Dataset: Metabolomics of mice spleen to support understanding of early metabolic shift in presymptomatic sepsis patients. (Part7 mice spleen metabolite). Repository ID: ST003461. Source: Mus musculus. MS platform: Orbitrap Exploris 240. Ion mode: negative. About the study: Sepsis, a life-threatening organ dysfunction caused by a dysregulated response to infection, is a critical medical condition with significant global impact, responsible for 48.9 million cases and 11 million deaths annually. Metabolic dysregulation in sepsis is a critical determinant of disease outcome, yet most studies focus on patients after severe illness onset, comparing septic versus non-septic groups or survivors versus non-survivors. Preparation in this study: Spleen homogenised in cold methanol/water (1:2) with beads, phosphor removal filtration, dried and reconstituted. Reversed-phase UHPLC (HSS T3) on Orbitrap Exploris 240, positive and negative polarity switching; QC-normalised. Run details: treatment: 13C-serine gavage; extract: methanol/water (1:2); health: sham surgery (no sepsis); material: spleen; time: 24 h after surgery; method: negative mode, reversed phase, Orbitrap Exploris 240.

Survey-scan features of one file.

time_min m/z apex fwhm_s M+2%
11.61 223.901 1.3e5 24 -
11.61 594.838 4.3e4 9 -
11.61 384.874 3.7e4 17 -
11.62 218.952 3.5e4 21 -
11.64 679.705 4.1e4 13 -
11.65 209.919 4.2e4 5 -
11.65 178.961 3.6e4 5 -
11.66 372.901 4.0e4 11 -
11.66 557.871 3.7e4 29 -
11.66 517.780 3.7e4 22 -
11.67 141.936 4.2e4 11 -
11.67 199.887 4.0e4 63 -
11.67 466.796 3.5e4 16 -
11.68 156.895 4.2e4 88 -
11.69 624.707 4.0e4 5 -
11.69 669.750 3.8e4 9 -
11.70 398.887 3.8e4 30 -
11.71 582.881 4.0e4 44 -
11.71 159.008 3.5e4 5 -
11.72 102.934 8.3e4 5 -
11.72 159.887 4.1e4 20 -
11.73 489.826 4.7e4 161 -
11.73 690.751 4.4e4 7 -
11.73 223.951 4.3e4 132 -
11.73 522.776 3.7e4 7 -
11.74 680.058 1.0e5 6 -
11.74 474.193 4.6e4 71 -
11.74 624.754 4.5e4 58 -
11.74 147.939 4.2e4 86 -
11.74 184.890 3.8e4 35 -
11.76 670.029 6.9e4 3 -
11.76 133.904 4.3e4 96 -
11.77 284.878 5.5e4 27 -
11.77 297.925 4.4e4 20 -
11.77 500.784 3.6e4 5 -
11.78 327.906 3.8e4 13 -
11.78 250.884 3.8e4 10 -
11.78 146.884 3.7e4 6 -
11.79 372.901 3.7e4 12 -
11.79 538.801 3.5e4 18 -
11.81 102.933 6.3e4 5 -
11.81 231.871 4.8e4 55 -
11.84 238.858 4.3e4 34 -
11.84 131.944 3.7e4 24 -
11.84 597.790 3.6e4 9 -
11.85 305.870 4.4e4 20 -
11.85 644.850 3.6e4 10 -
11.85 350.858 3.6e4 8 -
11.85 367.877 3.5e4 5 -
11.87 219.951 1.4e5 65 -
11.87 483.792 3.8e4 18 -
11.87 417.849 3.6e4 12 -
11.89 462.878 8.9e4 98 -
11.90 102.934 7.6e4 7 -
11.91 101.981 4.3e4 27 -
11.92 256.867 4.5e4 50 -
11.92 170.833 4.2e4 40 -
11.92 365.884 4.1e4 90 -
11.93 171.947 4.4e4 22 -
11.93 259.872 4.1e4 5 -
11.93 174.952 4.1e4 76 -
11.95 463.890 3.6e4 19 -
11.95 541.824 3.5e4 20 -
11.96 257.920 4.2e4 49 -
11.98 102.933 7.3e4 5 -
11.98 538.801 4.2e4 12 -
11.99 544.819 3.8e4 8 -
12.00 184.890 4.0e4 41 -
12.00 262.858 3.9e4 19 -
12.00 355.849 3.7e4 9 -
12.00 451.808 3.7e4 12 -
12.00 230.905 3.5e4 7 -
12.01 186.934 4.6e4 29 -
12.01 155.897 4.2e4 63 -
12.01 464.803 3.9e4 24 -
12.01 333.864 3.6e4 7 -
12.02 556.719 3.7e4 7 -
12.02 261.881 3.6e4 13 -
12.03 102.933 6.4e4 5 -
12.03 367.877 3.6e4 3 -
12.03 433.872 3.5e4 5 -
12.05 305.870 4.5e4 67 -
12.05 356.129 4.3e4 5 -
12.05 325.907 4.2e4 17 -
12.05 327.907 3.7e4 7 -
12.06 319.890 3.8e4 12 -
12.07 669.750 3.6e4 22 -
12.08 348.839 4.7e4 16 -
12.10 134.895 1.1e5 9 -
12.10 200.859 1.0e5 6 -
12.10 102.934 8.3e4 9 -
12.10 312.837 5.4e4 8 -
12.10 142.929 5.2e4 5 -
12.10 225.799 5.0e4 6 -
12.10 83.931 4.9e4 19 -
12.10 290.890 4.3e4 6 -
12.10 201.867 4.1e4 6 -
12.10 597.790 3.9e4 10 -
12.11 114.949 5.2e4 4 -
12.11 309.857 4.6e4 113 -
12.11 216.870 4.6e4 74 -
12.11 143.914 3.8e4 5 -
12.12 297.925 5.0e4 43 -
12.12 384.874 3.8e4 18 -
12.13 308.864 3.7e4 5 -
12.14 480.811 5.2e4 147 -
12.15 209.919 3.8e4 4 -
12.15 611.717 3.6e4 7 -
12.17 224.909 4.5e4 33 -
12.17 390.873 4.4e4 56 -
12.17 679.705 4.0e4 25 -
12.17 257.920 3.8e4 27 -
12.20 121.923 5.0e4 168 -
12.20 437.814 3.9e4 30 -
12.20 294.880 3.9e4 16 -
12.21 393.894 4.5e4 153 -
12.21 455.787 3.8e4 25 -
12.21 507.876 3.6e4 44 -
12.22 132.923 4.7e4 78 -
12.23 324.835 5.1e4 228 -
12.25 266.896 4.3e4 17 -
12.25 181.908 4.1e4 66 -
12.25 463.890 3.8e4 13 -
12.25 162.934 3.7e4 22 -
12.26 260.902 3.6e4 13 -
12.26 452.923 3.6e4 16 -
12.27 241.914 8.8e4 8 -
12.27 212.921 6.7e4 14 -
12.27 164.836 4.6e4 147 -
12.27 201.867 4.6e4 9 -
12.27 174.952 4.6e4 31 -
12.27 171.947 4.4e4 14 -
12.27 561.865 3.9e4 47 -
12.27 230.905 3.8e4 8 -
12.27 500.785 3.6e4 4 -
12.27 259.872 3.5e4 11 -
12.28 557.871 4.4e4 45 -
12.28 418.846 3.9e4 9 -
12.28 141.936 3.9e4 42 -
12.28 251.915 3.8e4 65 -
12.28 290.890 3.7e4 13 -
12.29 102.934 7.7e4 9 -
12.29 466.795 4.3e4 21 -
12.29 426.829 3.7e4 36 -
12.31 624.707 4.6e4 43 -
12.32 274.960 4.1e4 112 -
12.32 342.825 4.0e4 7 -
12.32 417.848 4.0e4 19 -
12.34 199.887 4.1e4 24 -
12.34 159.887 4.1e4 19 -
12.34 538.801 4.0e4 20 -
12.36 793.691 4.6e4 80 -
12.36 318.872 4.4e4 7 -
12.37 204.974 3.5e4 5 -
12.38 178.904 4.1e4 5 -
12.39 464.164 7.5e4 7 -
12.40 248.922 3.7e4 28 -
12.40 236.879 3.7e4 12 -
12.40 208.977 3.6e4 19 -
12.41 133.907 1.6e5 3 -
12.41 175.962 7.1e4 12 -
12.41 325.907 3.6e4 9 -
12.43 462.878 6.6e4 13 -
12.43 579.812 3.8e4 5 -
12.44 312.837 5.5e4 7 -
12.44 610.810 4.9e4 59 -
12.44 201.867 4.2e4 8 -
12.44 342.854 3.9e4 12 -
12.45 535.807 4.6e4 11 -
12.45 171.947 3.7e4 5 -
12.46 102.934 7.4e4 4 -
12.47 556.720 4.5e4 18 -
12.48 426.829 4.0e4 25 -
12.48 176.949 3.7e4 72 -
12.49 474.781 4.0e4 60 -
12.51 102.934 7.1e4 4 -
12.51 162.934 4.2e4 14 -
12.51 672.780 4.2e4 37 -
12.51 582.881 3.7e4 18 -
12.51 306.924 3.6e4 20 -
12.52 155.897 3.6e4 16 -
12.54 327.831 5.0e4 25 -
12.55 246.908 3.7e4 12 -
12.56 328.890 3.8e4 11 -
12.56 166.994 3.7e4 29 -
12.56 276.896 3.7e4 28 -
12.57 285.853 4.1e4 107 -
12.58 223.902 1.5e5 118 -
12.58 219.951 1.2e5 12 -
12.59 114.949 4.2e4 12 -
12.59 669.750 3.9e4 11 -
12.61 102.934 7.3e4 11 -
12.62 325.907 3.6e4 26 -
12.64 266.896 3.7e4 58 -
12.64 557.814 3.6e4 18 -
12.66 147.935 4.2e4 17 -
12.66 214.926 3.7e4 11 -
12.67 260.902 3.6e4 16 -
12.68 507.876 4.4e4 18 -
12.68 766.695 4.1e4 30 -
